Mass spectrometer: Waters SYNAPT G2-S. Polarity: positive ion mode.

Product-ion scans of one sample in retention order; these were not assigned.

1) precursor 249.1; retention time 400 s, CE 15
239.9 100
199.2 69
233.3 63
218.7 61
195.9 54
127.0 49
151.2 49
203.8 49
152.9 49
176.0 47

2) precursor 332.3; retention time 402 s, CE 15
332.3 100
240.3 50
91.1 24
90.7 10
78.0 6
241.3 6
165.0 6
138.9 5
133.1 5
215.7 4

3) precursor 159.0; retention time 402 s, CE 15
63.8 100
99.0 32
90.8 29
87.3 23
64.1 21
159.0 16
103.0 15

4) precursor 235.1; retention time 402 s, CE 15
223.1 100
186.1 44
157.2 43
138.9 32
114.0 31
103.0 24
157.0 24
157.0 17
54.2 17
88.1 16

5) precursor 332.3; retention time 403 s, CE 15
332.3 100
240.3 72
91.1 34
241.3 14
138.9 9
261.1 9
219.0 6
163.0 6
157.0 5
215.0 5

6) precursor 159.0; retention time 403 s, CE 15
117.0 100
105.0 67
131.0 61
99.0 52
159.0 48
129.0 28

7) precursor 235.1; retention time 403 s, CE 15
109.1 100
235.1 95
104.4 93
219.5 74
141.0 67
61.1 60
220.9 51
152.1 46
57.3 44
151.9 44

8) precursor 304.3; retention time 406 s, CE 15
304.3 100
152.5 74
91.1 55
71.9 46
196.2 38
212.2 31
240.6 29
275.0 27
150.9 25
169.1 25

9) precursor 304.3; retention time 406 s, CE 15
304.3 100
157.0 73
264.8 71
212.2 66
275.2 61
215.1 58
92.1 52
294.9 52
91.1 42
230.1 39

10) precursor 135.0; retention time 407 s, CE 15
91.3 100
56.0 96
94.5 96
79.6 87
53.1 80
107.9 78
64.0 72
89.6 70
63.0 63
113.9 63

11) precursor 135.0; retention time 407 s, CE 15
87.3 100
69.9 80
133.5 53
122.9 38

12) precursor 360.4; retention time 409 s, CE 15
360.4 100
197.3 35
269.3 30
333.5 30
268.3 28
71.0 24
341.9 24
344.7 23
125.2 20
198.1 19

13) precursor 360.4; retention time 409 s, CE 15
360.4 100
268.3 47
235.9 23
327.4 23
191.0 16
98.2 15
268.0 14
151.0 14
329.7 14
249.7 13

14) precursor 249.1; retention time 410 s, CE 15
242.0 100
176.9 95
98.1 68
155.8 68
227.9 56
145.1 53
154.7 53
103.4 52
77.6 51
171.1 51

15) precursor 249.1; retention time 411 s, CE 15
81.2 100
114.1 64
169.5 59
237.4 43
198.9 38
118.9 37
249.1 33
90.1 25
111.1 23
122.1 23

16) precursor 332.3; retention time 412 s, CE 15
332.3 100
240.3 31
91.1 18
138.9 15
177.2 9
73.3 6
241.3 6
94.5 6
301.8 5
112.0 5

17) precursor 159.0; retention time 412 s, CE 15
79.5 100
115.0 46
128.1 39
159.0 39
122.9 25

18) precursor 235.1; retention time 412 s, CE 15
149.1 100
235.1 77
138.9 69
120.9 61
163.0 42
119.5 39
124.0 39
173.0 38
175.0 34
129.8 31

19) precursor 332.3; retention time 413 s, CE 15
332.3 100
240.3 74
91.1 23
219.0 14
241.3 8
241.3 7
179.0 6
261.0 4
138.9 4
139.9 4

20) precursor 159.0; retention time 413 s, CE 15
132.1 100
99.0 64
85.2 61
113.0 61
159.0 61
99.7 50
103.0 50
105.0 42
99.4 39

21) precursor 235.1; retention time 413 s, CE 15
235.1 100
165.0 82
191.0 79
179.3 58
86.0 54
217.0 47

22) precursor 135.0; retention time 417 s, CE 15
57.7 100
107.0 78
112.0 62
116.8 54
126.5 53
111.0 49
68.2 48
95.0 46
67.6 44
86.9 44

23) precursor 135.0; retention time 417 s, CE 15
55.2 100
52.1 87
100.6 71
115.2 64
79.0 60
81.2 52

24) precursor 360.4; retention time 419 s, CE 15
360.4 100
268.3 53
298.8 38
200.8 25
91.1 23
284.9 20
183.4 20
349.1 19
179.5 18
329.0 18

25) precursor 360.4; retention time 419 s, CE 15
360.4 100
91.1 71
268.3 47
269.3 46
244.0 38
277.2 27
205.2 24
255.3 23
293.7 22
92.1 21

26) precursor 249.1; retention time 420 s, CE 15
140.4 100
78.3 85
232.4 44
84.8 41
161.1 40
178.7 36
173.5 35
193.6 34
112.0 32
214.7 32

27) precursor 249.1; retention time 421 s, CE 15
249.1 100
198.5 87
123.0 51
150.5 51
219.9 48
223.1 48
181.1 43
149.9 32
238.2 32
59.2 30

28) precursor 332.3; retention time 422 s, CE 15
332.3 100
240.3 31
91.1 26
240.3 25
138.9 25
241.3 14
219.0 13
123.0 12
114.9 9
157.0 8

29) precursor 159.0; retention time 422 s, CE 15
111.7 100
117.0 21
102.9 16
113.0 16
141.2 14
87.0 9
101.0 9

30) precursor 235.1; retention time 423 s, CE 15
138.9 100
191.0 75
93.1 66
195.0 40
137.0 36
180.0 30
165.0 28

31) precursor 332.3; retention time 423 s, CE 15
332.3 100
240.3 74
91.1 12
91.1 11
138.9 11
123.0 8
241.3 7
113.4 5
219.0 4
173.0 3

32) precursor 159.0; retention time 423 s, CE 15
117.0 100
141.0 82
119.0 46
112.0 31
79.0 29
50.5 28
124.0 26
108.5 23

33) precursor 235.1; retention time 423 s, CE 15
138.9 100
165.0 57
160.3 46
235.1 35
76.0 28
207.0 22
105.1 21

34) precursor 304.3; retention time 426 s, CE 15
121.5 100
292.6 80
165.9 69
212.2 61
257.5 58
122.3 56
233.3 56
299.1 52
91.1 50
70.5 50

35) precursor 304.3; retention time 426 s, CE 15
212.2 100
304.3 83
91.1 44
213.2 37
160.2 34
136.9 25
60.6 23
179.3 18
211.7 17
201.2 15

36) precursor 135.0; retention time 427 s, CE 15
79.0 100
63.5 91
58.6 81
62.5 80
60.3 72
120.9 72
65.5 69
116.2 67
98.1 64
78.2 62

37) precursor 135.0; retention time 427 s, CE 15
105.0 100
85.0 65
72.3 58

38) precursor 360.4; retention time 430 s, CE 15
360.4 100
230.5 52
351.7 50
203.4 49
91.1 45
103.4 37
160.3 33
188.5 31
225.8 31
296.7 29

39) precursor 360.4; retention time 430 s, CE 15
360.4 100
268.3 83
91.1 57
183.0 42
296.1 38
315.6 32
221.0 30
246.0 26
279.1 26
268.3 26

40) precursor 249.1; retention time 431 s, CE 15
249.1 100
83.5 87
93.6 71
197.1 67
73.9 60
63.0 60
179.7 55
172.2 52
58.0 51
75.2 48

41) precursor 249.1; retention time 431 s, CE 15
231.1 100
249.1 96
122.1 86
116.8 75
175.2 71
107.4 68
207.1 61
235.4 54

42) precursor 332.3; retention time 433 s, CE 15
332.3 100
240.3 52
91.1 22
138.9 16
146.4 7
157.0 7
219.0 6
194.2 6
236.7 6
159.0 6

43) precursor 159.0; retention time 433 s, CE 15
81.1 100
125.4 47
101.0 23
145.2 23
113.0 22
113.0 20
112.6 19

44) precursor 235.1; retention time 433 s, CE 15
157.0 100
235.1 93
139.1 69
149.0 69
194.9 65
161.6 63
165.7 41
175.7 41
149.1 39
139.1 39

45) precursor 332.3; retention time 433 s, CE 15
332.3 100
240.3 44
91.1 40
240.3 28
241.3 26
138.9 16
123.0 12
141.0 10
261.1 9
157.0 8

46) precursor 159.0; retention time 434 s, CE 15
113.0 100
119.0 70
115.0 67
129.0 61
63.0 45
93.0 42

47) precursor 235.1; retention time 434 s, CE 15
144.8 100
166.9 83
235.1 53
200.0 49
139.0 47
156.0 34
218.1 34
139.9 32

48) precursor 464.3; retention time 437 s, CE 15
322.2 100
161.1 76
462.4 69
306.2 53
389.1 50
390.1 49
56.2 40
125.7 40
301.0 40
91.8 39

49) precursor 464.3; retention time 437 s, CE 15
321.2 100
339.3 92
418.1 76
107.1 74
357.2 61
447.1 57
133.1 56
297.5 56
464.3 56
135.1 55

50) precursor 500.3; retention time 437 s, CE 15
431.6 100
465.3 98
122.2 81
464.3 68
146.6 58
251.5 53
462.5 52
158.2 45
173.1 43
258.1 43

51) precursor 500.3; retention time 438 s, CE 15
481.2 100
465.3 93
464.3 91
343.2 75
417.5 68
235.1 65
320.1 63
131.5 56
298.7 52
149.1 50

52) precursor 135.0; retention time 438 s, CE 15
93.3 100
113.2 91
113.4 71
97.1 67
100.8 66
86.6 62
56.2 54
103.9 50
110.6 49
129.4 46

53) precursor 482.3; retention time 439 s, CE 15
464.3 100
201.2 48
117.1 47
215.2 43
339.3 39
453.7 35
211.1 31
216.2 24
465.3 24
446.1 23

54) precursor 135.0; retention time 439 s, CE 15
105.0 100
57.4 83
76.7 78

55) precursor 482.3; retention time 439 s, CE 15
464.3 100
126.0 79
330.2 61
321.2 49
465.3 47
339.3 46
186.1 43
149.1 39
105.1 38
199.1 34

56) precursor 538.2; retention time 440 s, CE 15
413.2 100
503.2 78
520.2 64
502.2 60
502.3 51
504.3 48
226.9 45
501.2 41
148.0 38
521.2 37

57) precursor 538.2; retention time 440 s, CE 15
259.2 100
413.2 97
504.3 92
413.2 86
486.3 83
164.0 76
520.2 70
281.0 63
515.1 59
521.2 58

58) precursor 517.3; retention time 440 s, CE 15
464.3 100
465.3 33
126.0 13
339.3 12
321.3 9
466.3 6
229.2 5
211.1 4
159.1 4
322.3 4

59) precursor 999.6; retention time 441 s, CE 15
464.3 100
465.3 23
465.3 20
999.6 12
500.3 10
97.0 9
989.7 9
390.7 9
379.6 8
217.4 8

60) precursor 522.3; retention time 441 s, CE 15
486.3 100
504.3 54
148.0 47
487.3 34
301.4 26
397.3 17
469.9 16
516.7 11
286.6 11
522.2 11

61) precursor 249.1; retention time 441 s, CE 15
223.4 100
221.1 96
99.1 85
207.0 83
53.5 78
110.1 65
98.3 61

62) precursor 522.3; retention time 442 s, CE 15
486.3 100
148.0 62
487.3 47
522.3 39
522.3 36
504.3 36
397.3 29
474.4 27
505.3 23
522.6 21

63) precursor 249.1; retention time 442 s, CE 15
169.1 100
60.8 79
107.1 71
249.1 68
180.1 55
155.1 47

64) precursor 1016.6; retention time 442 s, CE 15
464.3 100
465.3 32
999.6 23
1001.6 16
1000.6 13
482.3 12
1000.6 12
500.3 12
339.3 8
500.3 8

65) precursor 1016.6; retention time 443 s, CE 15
464.3 100
465.3 30
999.6 28
1000.6 19
482.3 15
500.3 11
483.3 9
339.3 7
1001.6 5
466.3 4

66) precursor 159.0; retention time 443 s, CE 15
114.8 100
71.5 64
141.1 64
72.0 59
134.5 57
64.0 54
122.6 51
139.8 50
135.9 49
83.1 48

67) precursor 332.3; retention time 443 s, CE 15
332.3 100
240.3 37
91.1 29
219.0 10
139.0 9
138.9 9
127.9 9
318.6 7
261.1 6
92.1 5

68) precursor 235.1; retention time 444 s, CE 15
138.9 100
156.1 70
122.8 57
129.1 51
191.0 43
79.0 41
167.1 32
58.4 30
157.0 30
195.1 28

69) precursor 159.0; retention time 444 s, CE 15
117.0 100
85.0 98
101.0 89
84.5 74
113.0 51
79.1 45
111.0 42
115.0 39
63.0 39
107.0 38

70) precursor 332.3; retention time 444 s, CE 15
332.3 100
91.1 78
241.3 49
123.0 45
138.9 28
332.3 22
240.3 21
240.3 21
241.3 17
165.0 16

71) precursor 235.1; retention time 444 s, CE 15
235.1 100
185.5 26
235.1 18
120.9 15
191.0 11
54.0 11
138.9 10

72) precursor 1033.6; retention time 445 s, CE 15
464.3 100
999.6 42
1000.6 32
465.3 28
482.3 16
500.3 13
1001.6 8
1001.6 8
466.3 6
483.3 5

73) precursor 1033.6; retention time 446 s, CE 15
464.3 100
999.6 40
500.3 20
1000.6 16
482.3 14
465.3 14
1000.6 12
501.3 11
465.3 10
1001.6 5

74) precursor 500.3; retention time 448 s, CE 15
464.3 100
464.3 41
465.3 34
185.1 13
321.2 12
201.2 11
211.1 10
339.3 9
466.3 9
126.0 9

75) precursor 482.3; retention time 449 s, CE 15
464.3 100
465.3 34
126.0 30
339.3 19
340.3 16
211.1 14
208.1 14
133.1 14
321.3 12
76.1 12

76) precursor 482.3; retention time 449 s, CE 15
464.3 100
465.3 84
321.3 30
215.2 27
133.1 26
322.3 23
126.0 21
145.1 20
321.3 17
161.1 17

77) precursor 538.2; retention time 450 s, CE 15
538.3 100
520.2 88
502.2 72
522.3 61
503.2 46
231.8 44
504.3 42
293.2 39
523.3 37
255.9 36

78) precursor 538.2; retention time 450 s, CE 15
538.2 100
486.3 99
520.2 93
504.3 43
413.2 39
512.6 39
397.3 33
278.3 33
219.7 31
283.0 30

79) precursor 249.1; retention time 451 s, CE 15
178.8 100
119.5 69
178.7 66
81.0 65
220.8 52
103.2 49
177.8 49
108.5 49
50.8 46
104.3 45

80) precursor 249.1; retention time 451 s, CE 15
228.7 100
193.1 87
233.9 87
241.1 75
182.9 73
131.0 62
98.4 60
123.0 49
92.5 42
130.5 42

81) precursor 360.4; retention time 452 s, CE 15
360.4 100
268.3 39
163.3 36
93.1 25
90.8 24
178.4 22
332.8 22
180.4 22
228.4 18
178.8 17

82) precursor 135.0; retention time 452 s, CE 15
59.7 100
105.4 47
115.4 44
102.9 42
104.6 42
111.8 35
124.4 33

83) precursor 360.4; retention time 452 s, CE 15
268.3 100
360.3 75
236.1 43
243.8 33
184.3 31
318.0 25
303.2 23
360.3 22
103.1 21
269.3 21

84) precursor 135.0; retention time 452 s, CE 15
93.6 100

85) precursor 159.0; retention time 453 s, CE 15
89.5 100
108.7 95
97.1 90
61.3 80
159.0 80
58.4 78
91.1 76
79.0 61
64.2 61
150.1 56

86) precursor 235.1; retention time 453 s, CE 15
232.4 100
125.0 69
183.0 52
216.7 52
84.9 52
179.1 43
202.1 42
140.0 38
143.1 37
233.1 37

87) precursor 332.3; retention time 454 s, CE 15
332.3 100
240.3 63
91.1 11
241.3 11
138.9 10
261.1 8
219.0 8
195.0 7
219.0 7
91.1 6

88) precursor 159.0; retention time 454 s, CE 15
141.0 100
145.0 96
101.0 96
103.0 90
117.0 76
120.0 55
87.0 52

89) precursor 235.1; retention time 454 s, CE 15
138.9 100
226.9 27
138.0 24
191.0 23
235.1 23

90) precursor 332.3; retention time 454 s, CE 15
332.3 100
240.3 61
91.1 38
138.9 32
240.3 20
91.1 17
241.3 12
163.0 12
201.0 11
242.3 9

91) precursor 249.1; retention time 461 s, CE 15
194.7 100
114.9 67
217.1 57
121.7 50
89.4 43
115.9 43
162.3 41
229.5 38
117.1 37
119.6 35

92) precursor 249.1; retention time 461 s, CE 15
235.1 100
213.1 72
221.2 72
172.3 56
167.9 53
249.1 47
90.2 44

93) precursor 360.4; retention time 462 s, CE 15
360.4 100
225.4 55
166.2 39
270.7 36
185.7 33
249.8 31
116.1 29
138.6 26
65.7 26
183.0 25

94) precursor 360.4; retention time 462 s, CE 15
360.4 100
162.7 68
360.3 67
91.1 40
221.0 32
268.3 29
298.7 23
347.5 23
163.9 18
191.0 18

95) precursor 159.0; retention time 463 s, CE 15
117.0 100
79.7 69
139.9 62
100.3 54
68.1 53
140.0 50
119.8 47
75.0 45
74.9 43
55.2 41

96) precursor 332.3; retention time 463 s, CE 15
332.3 100
240.3 31
240.3 19
91.1 19
159.0 12
241.3 9
123.0 8
195.0 8
261.1 7
163.0 5

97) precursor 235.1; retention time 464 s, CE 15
138.9 100
135.1 78
138.9 78
120.9 60
202.3 60
159.0 55
221.2 53
222.4 50
165.0 46
108.1 44

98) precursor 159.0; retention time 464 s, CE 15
159.0 100
103.0 91
101.0 86
88.0 86
81.0 77
87.0 76
59.1 75
81.1 73
131.0 73
127.0 68

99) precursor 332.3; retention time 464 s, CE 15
332.3 100
240.3 28
91.1 26
138.9 15
219.0 15
241.3 11
157.0 9
261.1 8
235.1 5
159.0 5

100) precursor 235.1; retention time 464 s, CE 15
138.9 100
235.1 51
141.0 43
103.0 38
219.0 28
195.0 27
159.0 19
185.9 18
105.0 17
195.0 15
